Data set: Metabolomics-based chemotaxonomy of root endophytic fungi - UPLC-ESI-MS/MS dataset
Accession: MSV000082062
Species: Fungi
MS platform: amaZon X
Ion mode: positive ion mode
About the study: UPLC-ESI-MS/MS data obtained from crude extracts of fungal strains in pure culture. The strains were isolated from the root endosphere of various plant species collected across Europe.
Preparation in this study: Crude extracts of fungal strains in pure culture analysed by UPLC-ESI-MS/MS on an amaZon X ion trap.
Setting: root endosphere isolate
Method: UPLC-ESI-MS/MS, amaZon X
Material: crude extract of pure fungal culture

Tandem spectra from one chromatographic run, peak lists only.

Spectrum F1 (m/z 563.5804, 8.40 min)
{"moz": [201.135, 213.077, 231.089, 239.234, 253.120, 255.200, 345.078, 365.320, 366.242, 383.291, 384.313, 385.298, 401.325, 402.305, 403.344, 432.834, 473.180, 527.027, 539.522, 545.185, 546.186, 547.215], "rel_int": [3, 2, 2, 2, 4, 5, 2, 9, 2, 96, 32, 2, 100, 26, 4, 2, 2, 2, 2, 73, 31, 7]}

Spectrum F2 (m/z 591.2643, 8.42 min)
{"moz": [334.118, 347.709, 365.803, 395.205, 409.297, 413.281, 427.314, 428.286, 428.701, 429.325, 430.320, 520.112, 529.246, 545.194, 546.156, 554.221, 561.948, 571.225, 572.233, 572.850, 574.173, 580.186], "rel_int": [1, 2, 1, 3, 1, 1, 100, 82, 1, 34, 10, 1, 2, 1, 2, 2, 1, 2, 2, 2, 3, 1]}

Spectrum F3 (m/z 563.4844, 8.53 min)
{"moz": [221.166, 236.029, 255.242, 271.132, 347.367, 383.283, 384.290, 401.352, 402.308, 467.245, 470.065, 502.413, 503.392, 503.920, 516.090, 517.909, 522.923, 544.237, 545.251, 546.212, 547.190, 554.648], "rel_int": [6, 4, 4, 4, 5, 65, 18, 100, 20, 7, 4, 10, 5, 5, 5, 4, 6, 10, 32, 20, 21, 4]}

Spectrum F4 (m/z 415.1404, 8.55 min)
{"moz": [115.131, 117.130, 119.130, 120.123, 127.034, 133.061, 145.042, 151.101, 195.083, 199.097, 217.086, 247.058, 251.108, 259.045, 277.080, 279.117, 295.060, 360.105, 394.259, 395.227, 397.138], "rel_int": [2, 4, 100, 4, 5, 15, 2, 3, 1, 1, 2, 6, 2, 4, 11, 6, 27, 1, 1, 1, 13]}

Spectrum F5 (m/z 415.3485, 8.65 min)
{"moz": [115.150, 117.040, 119.108, 120.118, 127.042, 133.086, 145.005, 151.118, 229.060, 247.046, 251.116, 252.127, 270.125, 277.087, 295.021, 296.048, 360.045, 376.303, 379.209, 395.116, 397.200, 398.022], "rel_int": [6, 5, 100, 13, 5, 15, 3, 3, 2, 3, 3, 4, 2, 12, 28, 5, 3, 2, 3, 2, 16, 3]}

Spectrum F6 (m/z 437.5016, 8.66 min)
{"moz": [125.116, 184.990, 187.992, 259.110, 269.080, 278.147, 283.187, 284.210, 293.804, 303.081, 304.070, 305.145, 334.116, 383.308, 390.923, 392.117, 401.201, 407.065, 419.225, 420.249, 421.260, 428.360], "rel_int": [6, 6, 6, 7, 8, 6, 9, 6, 7, 100, 18, 15, 6, 8, 14, 7, 12, 11, 11, 6, 26, 6]}

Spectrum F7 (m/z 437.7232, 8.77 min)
{"moz": [159.198, 213.074, 239.121, 267.044, 277.087, 281.120, 283.100, 285.138, 295.129, 303.111, 309.270, 311.222, 365.224, 374.174, 375.123, 385.284, 393.227, 403.253, 418.105, 419.254, 420.152, 421.204], "rel_int": [8, 8, 7, 9, 9, 15, 25, 32, 8, 15, 8, 9, 9, 26, 13, 9, 17, 27, 7, 11, 55, 100]}

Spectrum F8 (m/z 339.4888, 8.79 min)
{"moz": [223.160, 224.221, 303.222, 304.210, 321.232, 322.195], "rel_int": [7, 1, 19, 3, 100, 21]}

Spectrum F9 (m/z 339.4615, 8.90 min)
{"moz": [115.144, 116.975, 173.157, 186.214, 198.121, 200.196, 220.116, 223.181, 226.766, 239.081, 253.756, 265.298, 275.234, 280.112, 293.849, 302.199, 303.218, 320.283, 321.229, 322.268], "rel_int": [1, 1, 4, 2, 1, 3, 1, 4, 1, 1, 1, 1, 2, 1, 3, 1, 16, 5, 100, 10]}

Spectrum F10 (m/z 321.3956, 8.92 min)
{"moz": [109.005, 119.135, 123.089, 133.156, 161.102, 175.162, 179.202, 247.169, 250.806, 253.180, 261.137, 265.159, 266.149, 275.202, 283.342, 284.208, 293.829, 301.262, 301.998, 302.279, 303.199, 304.171], "rel_int": [4, 5, 10, 4, 4, 8, 38, 4, 4, 8, 5, 31, 6, 3, 24, 7, 9, 100, 6, 10, 53, 5]}

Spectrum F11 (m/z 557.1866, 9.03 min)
{"moz": [273.108, 285.031, 316.709, 360.186, 415.225, 499.143, 511.102, 512.101, 513.103, 514.057, 521.163, 524.086, 525.056, 526.033, 527.029, 528.057, 537.342, 538.200, 539.024, 540.011, 541.103], "rel_int": [3, 1, 1, 1, 1, 1, 2, 3, 7, 2, 2, 1, 38, 36, 10, 2, 2, 2, 100, 36, 12]}

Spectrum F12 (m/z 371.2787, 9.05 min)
{"moz": [187.171, 243.060, 268.305, 269.317, 277.170, 294.145, 295.147, 296.133, 316.959, 324.150, 326.236, 334.288, 335.237, 336.219, 347.741, 351.261, 352.113, 352.285, 353.121, 353.947, 354.268, 355.037], "rel_int": [7, 7, 100, 11, 6, 18, 10, 6, 6, 8, 9, 14, 6, 7, 16, 17, 7, 8, 20, 17, 10, 9]}

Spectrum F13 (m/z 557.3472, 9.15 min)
{"moz": [510.052, 511.114, 513.101, 514.132, 515.118, 525.074, 526.050, 527.067, 527.961, 529.050, 539.035, 539.993, 540.990], "rel_int": [1, 3, 8, 3, 1, 37, 38, 13, 1, 1, 100, 32, 8]}

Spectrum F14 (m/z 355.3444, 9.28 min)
{"moz": [107.098, 163.183, 174.904, 241.240, 251.044, 263.235, 266.236, 291.140, 293.049, 301.129, 308.081, 308.986, 310.102, 319.225, 320.196, 321.275, 322.321, 335.168, 336.296, 337.211, 337.793, 338.234], "rel_int": [6, 5, 6, 5, 9, 6, 5, 8, 6, 5, 7, 21, 6, 41, 5, 100, 15, 7, 23, 30, 6, 6]}

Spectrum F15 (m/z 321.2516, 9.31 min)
{"moz": [109.013, 119.050, 135.107, 137.087, 151.059, 159.069, 175.137, 177.162, 179.147, 205.030, 233.116, 257.233, 261.206, 265.214, 266.155, 275.909, 283.132, 291.196, 293.823, 301.091, 302.071, 303.190], "rel_int": [12, 15, 16, 14, 18, 11, 15, 13, 100, 21, 14, 14, 16, 75, 13, 12, 25, 11, 35, 50, 40, 94]}

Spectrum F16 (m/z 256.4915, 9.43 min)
{"moz": [136.147, 142.991, 147.146, 157.959, 163.178, 171.034, 189.147, 194.993, 197.178, 200.147, 208.991, 211.022, 212.085, 213.091, 219.277, 220.190, 226.115, 233.896, 237.150, 238.154, 240.147, 249.209], "rel_int": [2, 5, 2, 3, 4, 3, 3, 9, 2, 4, 2, 3, 2, 5, 5, 4, 3, 2, 100, 8, 2, 1]}

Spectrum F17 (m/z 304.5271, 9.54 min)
{"moz": [135.098, 177.110, 187.038, 189.147, 205.991, 207.073, 212.256, 213.087, 243.189, 244.129, 257.297, 267.210, 274.991, 275.161, 280.775, 281.703, 285.196, 286.157, 287.153, 289.148, 291.085, 292.889], "rel_int": [8, 4, 4, 4, 4, 4, 100, 4, 5, 7, 3, 4, 7, 4, 13, 11, 22, 7, 8, 4, 7, 3]}

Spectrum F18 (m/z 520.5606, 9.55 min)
{"moz": [184.065, 185.082, 486.253, 502.291, 503.295, 504.294], "rel_int": [100, 6, 1, 71, 23, 2]}

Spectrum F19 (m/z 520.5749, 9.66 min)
{"moz": [177.036, 184.086, 185.093, 215.233, 223.980, 283.206, 319.247, 377.292, 378.313, 379.314, 393.136, 461.143, 473.195, 474.191, 492.376, 501.133, 501.874, 502.309, 503.252, 503.887, 504.285, 507.272], "rel_int": [7, 89, 6, 4, 4, 4, 4, 6, 8, 7, 7, 5, 4, 4, 4, 13, 7, 100, 41, 4, 11, 4]}

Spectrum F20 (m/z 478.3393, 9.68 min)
{"moz": [245.231, 263.232, 330.801, 337.279, 338.299, 417.248, 419.365, 441.258, 458.418, 459.291, 460.238, 460.824, 461.242], "rel_int": [1, 3, 2, 45, 12, 3, 1, 2, 2, 9, 100, 2, 22]}

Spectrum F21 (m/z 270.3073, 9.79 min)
{"moz": [101.115, 111.116, 125.166, 155.002, 163.022, 169.084, 197.085, 199.116, 207.100, 209.117, 210.064, 210.988, 211.879, 213.037, 217.064, 223.018, 224.140, 227.022, 240.241, 251.213, 252.101, 253.105], "rel_int": [11, 15, 16, 22, 9, 23, 14, 13, 21, 24, 8, 16, 22, 14, 18, 21, 22, 10, 9, 100, 22, 35]}

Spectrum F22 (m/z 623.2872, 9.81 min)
{"moz": [307.260, 335.317, 349.116, 353.278, 371.255, 372.250, 389.284, 390.256, 407.252, 408.273, 419.209, 425.239, 426.222, 469.141, 533.302, 551.276, 552.196, 569.199, 576.194, 603.293, 604.321, 621.291], "rel_int": [5, 5, 29, 10, 16, 11, 37, 9, 100, 20, 13, 65, 16, 13, 8, 32, 8, 11, 5, 5, 6, 7]}

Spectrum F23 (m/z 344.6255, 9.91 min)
{"moz": [102.132, 104.986, 118.041, 120.109, 121.121, 145.019, 147.022, 163.045, 213.114, 220.991, 258.990, 269.272, 282.088, 284.084, 298.298, 300.341, 301.288, 309.151, 325.178, 326.357, 327.174, 328.137], "rel_int": [59, 1, 4, 92, 6, 2, 4, 7, 1, 6, 2, 2, 2, 3, 6, 100, 19, 3, 3, 9, 18, 3]}

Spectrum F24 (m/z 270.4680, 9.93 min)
{"moz": [109.115, 117.078, 135.132, 137.053, 145.053, 175.147, 179.146, 187.209, 207.147, 209.053, 211.113, 213.102, 222.970, 225.036, 227.164, 233.275, 235.084, 251.132, 252.156, 253.143, 257.084], "rel_int": [11, 15, 12, 19, 10, 12, 13, 17, 9, 11, 10, 13, 12, 9, 72, 13, 8, 100, 16, 22, 11]}

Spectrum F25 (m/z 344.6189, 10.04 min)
{"moz": [102.136, 105.096, 120.146, 163.062, 164.051, 205.022, 229.118, 239.117, 240.256, 243.963, 244.987, 251.164, 266.211, 274.321, 282.304, 298.129, 300.290, 300.962, 325.156, 325.813, 326.244, 327.153], "rel_int": [34, 7, 30, 100, 9, 4, 5, 5, 12, 4, 5, 5, 5, 4, 4, 5, 37, 7, 12, 7, 11, 19]}

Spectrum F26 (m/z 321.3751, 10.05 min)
{"moz": [109.130, 121.076, 123.118, 133.123, 177.210, 179.147, 180.097, 187.208, 191.141, 193.142, 205.139, 229.077, 233.211, 243.161, 247.189, 253.182, 261.231, 265.161, 266.221, 285.196, 303.214, 304.270], "rel_int": [7, 11, 24, 7, 8, 100, 18, 16, 8, 7, 8, 7, 7, 7, 8, 19, 9, 100, 8, 10, 73, 13]}

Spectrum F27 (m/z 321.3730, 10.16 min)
{"moz": [109.111, 121.129, 123.086, 133.065, 135.097, 147.038, 149.131, 150.031, 153.144, 167.104, 179.137, 180.156, 187.175, 205.171, 253.051, 261.207, 265.150, 266.183, 301.123, 302.201, 303.187, 304.166], "rel_int": [8, 6, 17, 8, 6, 9, 9, 6, 6, 7, 100, 6, 9, 8, 11, 20, 65, 11, 7, 6, 67, 11]}

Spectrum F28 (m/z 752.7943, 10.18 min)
{"moz": [277.253, 305.176, 321.116, 353.242, 479.206, 484.792, 631.377, 632.280, 671.330, 691.002, 691.355, 704.521, 705.688, 707.208, 710.443, 711.343, 715.506, 732.389, 733.388, 734.392, 735.388, 736.315], "rel_int": [12, 6, 13, 6, 6, 6, 15, 6, 6, 7, 6, 9, 12, 8, 9, 6, 7, 11, 18, 10, 100, 18]}

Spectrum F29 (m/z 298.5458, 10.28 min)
{"moz": [109.114, 134.958, 153.178, 209.094, 220.927, 242.959, 251.241, 254.178, 255.059, 263.260, 268.958, 270.275, 280.240, 281.127, 282.165], "rel_int": [13, 12, 83, 1, 21, 28, 39, 54, 56, 75, 12, 24, 32, 100, 52]}

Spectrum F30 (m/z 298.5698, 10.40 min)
{"moz": [151.177, 153.116, 175.116, 177.115, 185.960, 186.921, 187.159, 219.240, 230.147, 238.178, 240.272, 241.073, 242.960, 252.116, 255.147, 262.896, 274.928, 279.099, 279.332, 280.196, 281.107, 282.021], "rel_int": [26, 27, 32, 19, 24, 26, 100, 21, 27, 35, 52, 35, 25, 19, 38, 29, 34, 55, 40, 34, 99, 43]}

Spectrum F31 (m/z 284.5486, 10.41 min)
{"moz": [143.115, 171.084, 176.990, 182.928, 185.022, 189.241, 215.053, 222.178, 223.147, 225.272, 238.021, 239.053, 240.895, 241.928, 243.056, 248.240, 254.272, 261.152, 262.819, 264.272, 265.180, 266.202], "rel_int": [18, 50, 53, 33, 21, 41, 27, 100, 29, 26, 65, 54, 13, 86, 87, 41, 36, 56, 33, 48, 66, 23]}

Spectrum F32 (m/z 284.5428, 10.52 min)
{"moz": [109.022, 134.031, 142.178, 146.939, 170.897, 177.078, 185.076, 213.126, 215.271, 223.054, 224.205, 238.021, 239.208, 242.274, 249.276, 255.896, 257.115, 265.227, 266.258, 267.147, 268.244, 270.084], "rel_int": [16, 18, 34, 21, 41, 48, 33, 26, 18, 35, 26, 19, 40, 17, 17, 18, 17, 65, 100, 27, 17, 33]}

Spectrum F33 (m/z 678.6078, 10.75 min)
{"moz": [219.137, 221.082, 235.113, 247.171, 265.146, 291.223, 292.206, 309.155, 334.713, 335.166, 343.092, 353.131, 535.233, 573.301, 574.347, 617.253, 650.518, 660.416, 661.329, 661.849, 662.339, 663.263], "rel_int": [2, 5, 3, 3, 3, 19, 5, 3, 2, 7, 2, 3, 5, 5, 2, 4, 3, 3, 100, 4, 21, 2]}

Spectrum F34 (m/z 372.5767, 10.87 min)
{"moz": [120.097, 129.075, 166.049, 227.060, 228.129, 255.241, 268.145, 269.147, 283.324, 284.294, 292.835, 296.342, 314.209, 317.207, 326.301, 328.380, 344.148, 353.322, 354.221, 355.223, 356.092, 369.085], "rel_int": [67, 13, 17, 43, 100, 10, 11, 19, 42, 11, 14, 14, 10, 14, 42, 64, 11, 29, 30, 45, 49, 13]}

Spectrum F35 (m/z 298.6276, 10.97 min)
{"moz": [133.115, 135.147, 177.051, 185.938, 197.079, 207.241, 213.104, 219.123, 231.036, 239.191, 240.928, 243.210, 244.179, 249.303, 253.305, 257.123, 261.222, 263.230, 279.124, 279.803, 280.250, 281.104], "rel_int": [29, 22, 44, 44, 30, 30, 45, 35, 49, 28, 53, 30, 34, 25, 33, 59, 66, 83, 100, 22, 77, 38]}

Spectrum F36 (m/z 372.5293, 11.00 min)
{"moz": [120.103, 227.067, 227.870, 228.165, 230.834, 259.087, 268.238, 282.258, 283.244, 311.181, 324.721, 325.373, 326.774, 327.238, 328.381, 344.202, 348.714, 353.241, 353.740, 354.165, 355.103, 355.392], "rel_int": [19, 7, 7, 11, 6, 8, 14, 12, 26, 5, 5, 14, 9, 8, 30, 6, 7, 100, 6, 24, 18, 9]}

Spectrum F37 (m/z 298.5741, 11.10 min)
{"moz": [104.991, 130.147, 132.990, 148.084, 153.116, 158.083, 161.084, 183.106, 185.959, 186.960, 211.178, 227.022, 240.898, 241.182, 243.178, 245.052, 251.272, 271.096, 275.709, 278.241, 279.180, 281.133], "rel_int": [20, 28, 25, 26, 24, 22, 35, 21, 50, 30, 56, 57, 25, 35, 18, 50, 35, 28, 26, 100, 69, 92]}

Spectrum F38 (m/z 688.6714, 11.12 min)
{"moz": [257.131, 267.191, 293.086, 301.258, 309.110, 353.140, 354.210, 397.100, 503.240, 504.148, 583.323, 627.370, 628.336, 641.067, 665.006, 668.471, 669.370, 670.089, 670.497, 671.340, 671.539, 672.344], "rel_int": [11, 6, 4, 3, 6, 4, 4, 5, 21, 3, 8, 5, 5, 6, 4, 11, 33, 5, 11, 100, 15, 28]}

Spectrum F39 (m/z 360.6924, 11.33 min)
{"moz": [199.959, 241.056, 268.281, 268.721, 269.265, 273.804, 289.237, 302.022, 303.241, 325.303, 340.859, 341.385, 342.152, 343.066], "rel_int": [1, 1, 100, 1, 23, 1, 1, 1, 1, 2, 2, 15, 5, 3]}

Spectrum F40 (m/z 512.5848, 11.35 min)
{"moz": [257.168, 265.143, 300.873, 301.178, 309.110, 327.169, 328.044, 328.231, 371.131, 395.159, 407.188, 450.326, 452.263, 466.225, 476.129, 483.330, 493.237, 494.303, 494.459, 494.839, 495.329, 496.292], "rel_int": [4, 2, 2, 3, 3, 25, 2, 2, 3, 2, 2, 2, 3, 3, 3, 2, 6, 4, 2, 3, 100, 24]}

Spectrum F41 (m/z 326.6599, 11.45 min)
{"moz": [121.021, 127.013, 147.040, 161.084, 165.126, 186.204, 200.928, 213.116, 217.210, 231.053, 239.011, 243.167, 263.119, 265.300, 290.959, 293.240, 299.306, 303.015, 305.240, 307.159, 308.201, 310.219], "rel_int": [8, 6, 9, 5, 13, 100, 5, 7, 9, 7, 8, 3, 5, 4, 3, 3, 7, 7, 4, 15, 16, 12]}

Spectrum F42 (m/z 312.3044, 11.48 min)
{"moz": [108.053, 111.107, 141.055, 142.927, 151.084, 161.109, 172.084, 173.180, 219.191, 228.147, 239.239, 251.177, 251.985, 252.928, 255.237, 264.210, 267.134, 268.268, 269.246, 283.182, 287.834, 293.162], "rel_int": [20, 33, 20, 20, 27, 23, 27, 25, 29, 23, 34, 29, 29, 28, 21, 37, 59, 50, 70, 58, 26, 100]}

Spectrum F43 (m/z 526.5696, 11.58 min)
{"moz": [177.145, 221.095, 239.099, 271.912, 283.233, 309.078, 315.209, 327.155, 328.158, 446.366, 508.242, 508.597, 509.338, 509.955, 510.326, 511.217], "rel_int": [3, 3, 2, 1, 2, 1, 1, 100, 13, 1, 4, 2, 44, 2, 19, 2]}

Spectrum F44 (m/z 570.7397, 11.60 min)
{"moz": [177.073, 220.977, 265.084, 271.178, 283.188, 284.170, 315.327, 327.217, 371.180, 372.190, 373.182, 417.186, 509.264, 552.373, 552.916, 553.271, 553.519, 554.016, 554.346, 555.112], "rel_int": [7, 2, 4, 2, 4, 1, 2, 3, 100, 14, 2, 1, 1, 3, 7, 25, 1, 2, 6, 1]}

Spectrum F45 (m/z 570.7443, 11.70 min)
{"moz": [177.085, 221.136, 265.172, 271.114, 283.165, 290.746, 315.126, 321.201, 322.152, 327.076, 332.086, 371.202, 372.166, 466.332, 509.329, 526.341, 552.421, 553.325, 553.832, 554.342, 555.332, 561.100], "rel_int": [7, 5, 2, 3, 3, 3, 4, 4, 4, 3, 5, 100, 17, 3, 3, 3, 8, 77, 2, 19, 3, 3]}

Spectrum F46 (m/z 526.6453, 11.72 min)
{"moz": [154.087, 221.109, 225.068, 253.092, 271.082, 288.093, 315.195, 327.158, 328.165, 481.179, 483.396, 503.113, 504.113, 504.663, 505.325, 507.346, 508.414, 508.871, 509.320, 510.004, 510.310, 511.165], "rel_int": [2, 5, 3, 4, 10, 3, 3, 84, 12, 2, 4, 2, 2, 3, 3, 3, 10, 9, 100, 2, 24, 4]}

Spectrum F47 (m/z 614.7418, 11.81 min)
{"moz": [177.108, 221.141, 265.088, 271.022, 283.103, 309.095, 315.073, 315.322, 316.105, 327.110, 353.203, 371.246, 415.206, 416.081, 416.355, 509.304, 553.356, 554.330, 596.421, 596.715, 597.354, 598.380], "rel_int": [4, 4, 4, 5, 3, 4, 6, 4, 2, 3, 3, 3, 29, 2, 2, 5, 3, 2, 2, 3, 100, 17]}

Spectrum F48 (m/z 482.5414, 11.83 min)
{"moz": [177.121, 271.198, 282.088, 283.138, 284.162, 285.116, 421.192, 463.330, 464.273, 465.319, 465.849, 466.310, 467.372], "rel_int": [2, 1, 1, 27, 4, 1, 1, 5, 3, 100, 2, 22, 1]}

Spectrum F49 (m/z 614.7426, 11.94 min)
{"moz": [265.011, 283.263, 297.306, 311.277, 314.944, 315.213, 327.163, 371.179, 415.217, 416.194, 509.372, 533.264, 552.224, 553.310, 570.474, 572.294, 577.303, 595.289, 596.368, 597.322, 598.308, 599.236], "rel_int": [5, 5, 4, 5, 5, 7, 9, 7, 89, 17, 8, 4, 4, 5, 12, 5, 4, 15, 8, 100, 30, 8]}

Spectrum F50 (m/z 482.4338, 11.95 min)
{"moz": [265.111, 271.197, 272.213, 283.149, 284.065, 331.158, 464.122, 464.467, 465.312, 465.896, 466.329, 467.213], "rel_int": [2, 3, 1, 21, 3, 1, 1, 2, 100, 1, 22, 1]}

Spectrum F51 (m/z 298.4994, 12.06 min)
{"moz": [130.115, 131.148, 133.176, 168.956, 170.053, 173.085, 179.178, 183.144, 184.823, 187.053, 191.054, 199.836, 241.165, 241.286, 243.191, 253.053, 254.229, 255.303, 256.990, 271.241, 273.777, 279.246], "rel_int": [12, 14, 16, 16, 11, 11, 10, 13, 10, 40, 14, 12, 48, 10, 20, 43, 66, 14, 14, 24, 39, 100]}

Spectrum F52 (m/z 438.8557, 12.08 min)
{"moz": [133.122, 239.112, 240.065, 275.116, 294.129, 297.321, 313.182, 321.260, 326.237, 355.255, 362.241, 367.247, 392.079, 405.203, 420.348, 421.307, 422.275, 423.151], "rel_int": [1, 16, 3, 1, 3, 1, 2, 3, 1, 2, 1, 2, 1, 1, 5, 100, 40, 1]}

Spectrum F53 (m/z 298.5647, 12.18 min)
{"moz": [105.053, 134.147, 155.115, 173.165, 181.178, 184.209, 186.867, 197.116, 205.240, 215.203, 220.084, 227.053, 231.147, 233.147, 241.259, 251.305, 253.155, 268.241, 278.934, 279.249, 280.125, 281.077], "rel_int": [16, 14, 14, 11, 16, 15, 18, 27, 21, 48, 21, 17, 13, 16, 53, 12, 16, 21, 14, 100, 30, 22]}

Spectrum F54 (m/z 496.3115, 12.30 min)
{"moz": [176.824, 177.116, 184.128, 239.143, 259.241, 282.249, 283.161, 284.118, 355.022, 396.394, 398.147, 398.457, 419.311, 437.348, 447.429, 452.249, 477.294, 478.272, 478.486, 479.246, 479.871, 480.344], "rel_int": [2, 4, 2, 1, 1, 1, 100, 14, 2, 2, 1, 2, 1, 6, 1, 2, 2, 3, 3, 46, 2, 5]}

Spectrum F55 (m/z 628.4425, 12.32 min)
{"moz": [355.094, 357.303, 371.032, 378.193, 379.190, 383.239, 415.220, 416.195, 439.356, 530.190, 550.120, 582.481, 583.333, 592.315, 593.468, 609.324, 609.521, 609.857, 610.261, 610.493, 611.355, 612.334], "rel_int": [5, 5, 8, 8, 7, 8, 100, 6, 11, 6, 5, 5, 7, 11, 8, 16, 6, 5, 22, 5, 46, 8]}

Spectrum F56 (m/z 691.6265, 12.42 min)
{"moz": [263.178, 313.269, 359.062, 366.867, 378.273, 379.242, 380.296, 435.232, 452.327, 453.317, 454.334, 524.242, 524.798, 525.286, 525.686, 526.236, 550.796, 573.465, 649.959, 653.388, 656.387, 673.431], "rel_int": [5, 5, 5, 6, 31, 59, 17, 35, 18, 100, 21, 93, 32, 54, 15, 8, 12, 19, 6, 9, 8, 7]}

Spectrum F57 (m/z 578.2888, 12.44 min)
{"moz": [236.106, 237.090, 238.073, 294.115, 295.104, 423.221, 435.265, 467.328, 530.997, 533.191, 534.124, 536.051, 537.089, 538.063, 547.114, 547.990, 549.023, 559.263, 560.229, 561.239, 561.493, 569.321], "rel_int": [100, 15, 16, 18, 10, 13, 9, 14, 12, 8, 11, 10, 23, 15, 8, 34, 26, 14, 12, 8, 11, 8]}

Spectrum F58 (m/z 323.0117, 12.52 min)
{"moz": [105.090, 119.152, 121.139, 133.121, 137.062, 147.079, 149.186, 161.171, 163.186, 167.192, 175.112, 177.195, 179.196, 249.174, 261.150, 265.150, 277.325, 287.212, 303.269, 304.209, 305.213, 306.157], "rel_int": [3, 4, 3, 4, 3, 4, 3, 6, 3, 7, 5, 4, 13, 7, 4, 12, 3, 3, 9, 4, 100, 11]}

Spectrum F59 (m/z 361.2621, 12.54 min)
{"moz": [167.053, 176.147, 183.147, 204.954, 234.178, 256.209, 263.241, 289.029, 289.902, 290.131, 291.108, 299.209, 313.243, 315.992, 317.093, 332.241, 333.259, 341.078, 342.236, 343.067, 343.247, 344.163], "rel_int": [13, 26, 24, 38, 19, 12, 22, 18, 19, 100, 89, 15, 93, 23, 34, 11, 27, 51, 51, 96, 69, 67]}

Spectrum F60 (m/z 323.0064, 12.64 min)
{"moz": [119.144, 121.129, 123.141, 133.111, 137.132, 147.110, 163.110, 165.117, 167.099, 177.162, 179.133, 189.096, 202.902, 205.125, 247.190, 253.100, 261.185, 265.133, 285.229, 303.224, 304.246, 305.231], "rel_int": [10, 14, 19, 9, 6, 7, 9, 10, 11, 8, 92, 7, 7, 7, 8, 15, 8, 78, 9, 97, 22, 100]}
